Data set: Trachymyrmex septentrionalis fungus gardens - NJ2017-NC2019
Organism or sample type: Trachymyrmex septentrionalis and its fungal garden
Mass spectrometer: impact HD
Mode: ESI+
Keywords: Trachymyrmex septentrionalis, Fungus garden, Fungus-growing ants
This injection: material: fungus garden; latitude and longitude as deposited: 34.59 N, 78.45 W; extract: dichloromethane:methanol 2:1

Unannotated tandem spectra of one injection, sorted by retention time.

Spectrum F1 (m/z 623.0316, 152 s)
ms2 = [(287.9338,4),(289.9292,5),(291.9252,4),(331.9433,10),(351.9499,9),(353.9461,5),(393.9625,21),(395.9574,4),(413.9711,13),(415.9651,12),(455.9825,18),(457.9784,5),(475.9887,21),(477.9851,34),(540.0032,88),(541.0065,9),(558.0150,29),(623.0319,100)]

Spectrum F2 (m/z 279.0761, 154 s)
ms2 = [(92.0151,23),(93.0184,4),(95.0261,4),(107.0264,4),(108.0120,59),(120.0485,6),(122.0411,11),(123.0490,6),(124.0571,100),(125.0607,8),(155.9857,49),(186.0110,30),(204.0226,62),(205.0257,6),(213.0947,18),(260.1215,5),(263.0028,4),(279.0766,16)]

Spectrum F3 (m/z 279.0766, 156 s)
ms2 = [(92.0146,27),(93.0201,4),(95.0265,5),(108.0124,66),(109.0159,3),(110.0279,3),(122.0410,8),(123.0485,3),(124.0570,100),(125.0421,4),(125.0600,7),(155.9855,52),(156.9886,3),(186.0110,28),(204.0231,57),(213.0937,22),(214.0977,2),(279.0760,12)]

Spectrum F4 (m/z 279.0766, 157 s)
ms2 = [(64.9990,3),(92.0146,30),(95.0259,6),(108.0122,63),(109.0152,4),(110.0275,3),(122.0410,8),(123.0490,4),(124.0571,100),(125.0421,4),(125.0597,6),(155.9855,43),(156.9890,3),(186.0101,26),(204.0229,49),(205.0248,4),(213.0940,19),(279.0760,10)]

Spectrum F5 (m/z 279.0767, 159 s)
ms2 = [(92.0147,27),(93.0202,4),(95.0266,6),(108.0123,69),(109.0157,4),(110.0280,4),(120.0510,3),(122.0415,9),(123.0480,4),(124.0571,100),(125.0421,4),(125.0600,6),(155.9858,42),(186.0109,26),(204.0232,48),(205.0258,4),(213.0942,18),(279.0756,9)]

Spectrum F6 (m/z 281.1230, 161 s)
ms2 = [(92.0148,28),(93.0187,4),(103.0207,13),(108.0123,49),(110.0251,4),(120.0505,100),(121.0551,13),(122.0404,4),(123.0485,6),(124.0570,80),(125.0610,5),(145.0710,4),(155.9861,25),(156.9904,6),(186.0114,16),(204.0236,28),(213.0946,12),(281.1213,12)]

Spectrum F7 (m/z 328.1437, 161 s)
ms2 = [(72.0419,6),(86.0606,9),(121.0341,5),(123.0484,5),(151.0503,12),(161.0699,5),(166.0630,7),(175.0514,4),(181.0591,4),(281.0827,4),(282.0956,5),(296.1144,6),(298.0941,8),(312.1094,74),(313.1184,100),(314.1210,9),(326.1534,7),(328.1431,64)]

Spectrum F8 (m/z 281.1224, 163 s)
ms2 = [(69.0308,16),(86.0607,100),(92.0151,11),(103.0213,7),(105.0366,9),(107.0529,8),(108.0125,19),(120.0509,58),(121.0528,7),(124.0560,30),(155.9874,17),(159.0946,12),(166.0627,6),(186.0083,7),(204.0225,16),(213.0910,12),(279.1054,7),(281.1212,51)]

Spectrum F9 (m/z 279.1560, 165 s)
ms2 = [(84.0074,14),(86.0608,39),(92.0151,7),(103.0219,10),(108.0117,9),(115.0235,6),(120.0502,100),(121.0527,11),(124.0560,8),(131.0560,6),(132.0508,5),(166.0595,7),(168.0758,7),(189.0672,7),(201.0283,7),(204.0218,16),(231.0966,5),(277.1674,6)]

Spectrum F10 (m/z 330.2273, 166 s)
ms2 = [(86.0610,40),(116.0769,7),(119.0579,6),(123.0494,6),(128.0788,15),(130.0359,5),(145.0412,5),(151.0502,12),(166.1361,8),(173.1051,100),(175.0504,6),(179.0594,9),(191.0220,9),(192.0793,20),(257.1117,9),(271.1892,14),(285.1118,10),(328.1434,8)]

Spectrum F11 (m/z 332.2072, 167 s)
ms2 = [(86.0606,47),(104.0737,9),(105.0331,5),(120.0510,6),(128.0770,19),(133.0724,5),(138.0644,6),(145.0752,7),(151.0500,5),(157.0501,5),(171.0559,6),(173.1046,100),(201.1037,6),(224.1247,8),(227.0861,5),(268.0823,5),(285.1090,5),(296.1140,9)]

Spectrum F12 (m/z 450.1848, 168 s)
ms2 = [(99.0211,43),(127.0202,14),(130.0211,100),(131.0170,23),(145.0335,98),(146.0373,12),(153.0391,19),(159.9810,11),(177.0110,66),(177.9940,21),(181.0386,32),(195.0217,17),(199.0503,46),(231.0226,17),(256.0778,24),(288.0514,18),(306.0607,11),(326.2579,11)]
